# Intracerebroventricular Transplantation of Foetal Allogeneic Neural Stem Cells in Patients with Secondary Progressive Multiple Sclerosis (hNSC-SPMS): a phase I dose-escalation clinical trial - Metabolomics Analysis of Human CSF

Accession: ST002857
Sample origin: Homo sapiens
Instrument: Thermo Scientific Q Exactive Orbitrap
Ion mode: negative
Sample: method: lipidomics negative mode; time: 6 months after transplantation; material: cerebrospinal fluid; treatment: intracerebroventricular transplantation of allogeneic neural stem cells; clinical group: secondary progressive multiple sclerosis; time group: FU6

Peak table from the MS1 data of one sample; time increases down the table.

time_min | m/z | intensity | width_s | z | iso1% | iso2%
2.31 | 165.8158 | 2.3e4 | 3 | - | - | -
2.31 | 185.0923 | 1.7e4 | 3 | - | - | -
2.32 | 193.0351 | 1.1e5 | 5 | - | - | -
2.32 | 423.0739 | 1.1e5 | 4 | - | - | -
2.32 | 225.0614 | 8.5e4 | 7 | - | - | -
2.32 | 179.0193 | 7.1e4 | 4 | - | - | -
2.32 | 147.0292 | 5.8e4 | 11 | - | - | -
2.32 | 280.9819 | 5.4e4 | 5 | - | - | -
2.32 | 151.9872 | 3.9e4 | 6 | - | - | -
2.32 | 509.0270 | 3.8e4 | 8 | - | - | -
2.32 | 303.0027 | 3.7e4 | 7 | - | - | -
2.32 | 465.0932 | 3.6e4 | 8 | - | - | -
2.32 | 508.1212 | 3.6e4 | 12 | - | - | -
2.32 | 215.0093 | 3.4e4 | 7 | - | - | -
2.32 | 136.9720 | 3.0e4 | 3 | - | - | -
2.32 | 152.9846 | 2.6e4 | 6 | - | - | -
2.32 | 174.9916 | 1.7e4 | 5 | - | - | -
2.33 | 213.1855 | 1.0e5 | 45 | - | - | -
2.33 | 133.9847 | 5.4e4 | 5 | - | - | -
2.33 | 434.0122 | 5.3e4 | 13 | - | - | -
2.33 | 453.0923 | 4.9e4 | 11 | - | - | -
2.33 | 171.1130 | 3.7e4 | 82 | - | - | -
2.33 | 598.0810 | 3.7e4 | 6 | - | - | -
2.33 | 266.9626 | 3.5e4 | 6 | - | - | -
2.34 | 305.9637 | 9.2e4 | 5 | - | - | -
2.34 | 287.0446 | 7.0e4 | 5 | - | - | -
2.34 | 506.0156 | 6.2e4 | 7 | 1 | 53 | -
2.34 | 491.0901 | 6.1e4 | 4 | - | - | -
2.34 | 463.3281 | 6.0e4 | 4 | - | - | -
2.34 | 389.2813 | 5.4e4 | 5 | - | - | -
2.34 | 565.0180 | 5.0e4 | 4 | - | - | -
2.34 | 388.8613 | 4.9e4 | 4 | - | - | -
2.34 | 302.0227 | 4.7e4 | 7 | - | - | -
2.34 | 434.3199 | 4.7e4 | 13 | - | - | -
2.34 | 493.1240 | 4.6e4 | 6 | - | - | -
2.34 | 566.0174 | 4.1e4 | 4 | - | - | -
2.34 | 464.0961 | 3.9e4 | 4 | - | - | -
2.34 | 301.0307 | 3.8e4 | 6 | - | - | -
2.34 | 431.0876 | 3.7e4 | 7 | - | - | -
2.34 | 241.1559 | 2.5e4 | 7 | - | - | -
2.34 | 220.9954 | 2.4e4 | 8 | - | - | -
2.34 | 362.2627 | 2.3e4 | 4 | - | - | -
2.35 | 232.9243 | 1.1e5 | 4 | - | - | -
2.35 | 577.0675 | 1.0e5 | 6 | 1 | 61 | -
2.35 | 359.0475 | 9.7e4 | 7 | - | - | -
2.35 | 208.9753 | 9.4e4 | 6 | - | - | -
2.35 | 581.1033 | 8.6e4 | 5 | - | - | -
2.35 | 490.9983 | 7.7e4 | 4 | - | - | -
2.35 | 507.1391 | 7.4e4 | 8 | - | - | -
2.35 | 274.9719 | 7.1e4 | 4 | - | - | -
2.35 | 418.9590 | 6.8e4 | 4 | - | - | -
2.35 | 244.9973 | 6.7e4 | 9 | - | - | -
2.35 | 731.0666 | 6.4e4 | 3 | 1 | 57 | -
2.35 | 488.1083 | 5.3e4 | 6 | - | - | -
2.35 | 283.9947 | 5.3e4 | 4 | - | - | -
2.35 | 306.9613 | 5.1e4 | 4 | - | - | -
2.35 | 517.0302 | 5.1e4 | 3 | - | - | -
2.35 | 345.0327 | 4.7e4 | 9 | - | - | -
2.35 | 473.1090 | 4.5e4 | 9 | - | - | -
2.35 | 583.0282 | 4.2e4 | 5 | - | - | -
2.35 | 821.1171 | 4.1e4 | 4 | - | - | -
2.35 | 477.0932 | 3.8e4 | 4 | - | - | -
2.35 | 761.1504 | 3.6e4 | 4 | - | - | -
2.35 | 804.1053 | 3.4e4 | 4 | - | - | -
2.35 | 660.0275 | 2.6e4 | 4 | - | - | -
2.35 | 259.1193 | 2.4e4 | 4 | - | - | -
2.36 | 579.0699 | 1.2e5 | 5 | 1 | 44 | 27
2.36 | 479.1085 | 6.8e4 | 4 | - | - | -
2.36 | 376.0246 | 6.5e4 | 12 | - | - | -
2.36 | 527.0195 | 5.2e4 | 4 | - | - | -
2.36 | 508.0305 | 4.9e4 | 13 | - | - | -
2.36 | 154.9462 | 3.9e4 | 14 | - | - | -
2.36 | 467.2873 | 3.2e4 | 5 | - | - | -
2.36 | 266.9568 | 3.1e4 | 4 | - | - | -
2.36 | 489.1099 | 2.8e4 | 4 | - | - | -
2.36 | 143.0702 | 2.5e4 | 4 | - | - | -
2.37 | 655.0682 | 5.5e4 | 7 | - | - | -
2.37 | 397.2452 | 5.0e4 | 2 | - | - | -
2.37 | 674.1284 | 3.7e4 | 3 | - | - | -
2.37 | 170.0814 | 3.3e4 | 36 | - | - | -
2.38 | 685.1155 | 3.6e4 | 4 | - | - | -
2.39 | 371.1202 | 7.3e4 | 6 | - | - | -
2.41 | 203.0290 | 3.9e4 | 8 | - | - | -
2.42 | 135.0470 | 1.1e5 | 3 | - | - | -
2.42 | 242.0385 | 1.1e5 | 3 | - | - | -
2.42 | 473.2827 | 8.4e4 | 3 | - | - | -
2.42 | 477.2491 | 6.1e4 | 8 | - | - | -
2.42 | 166.0465 | 4.7e4 | 4 | - | - | -
2.42 | 594.1227 | 4.0e4 | 17 | - | - | -
2.42 | 519.1032 | 3.9e4 | 4 | - | - | -
2.43 | 225.3764 | 9.2e4 | 5 | - | - | -
2.43 | 358.9936 | 7.3e4 | 10 | - | - | -
2.43 | 225.7569 | 5.3e4 | 5 | - | - | -
2.44 | 301.0410 | 9.6e4 | 4 | - | - | -
2.44 | 430.0172 | 8.6e4 | 3 | - | - | -
2.44 | 212.1288 | 4.5e4 | 8 | - | - | -
2.44 | 168.1020 | 4.0e4 | 83 | - | - | -
2.44 | 422.8482 | 3.8e4 | 6 | - | - | -
2.44 | 659.0280 | 3.5e4 | 4 | - | - | -
2.44 | 166.0977 | 2.4e4 | 8 | - | - | -
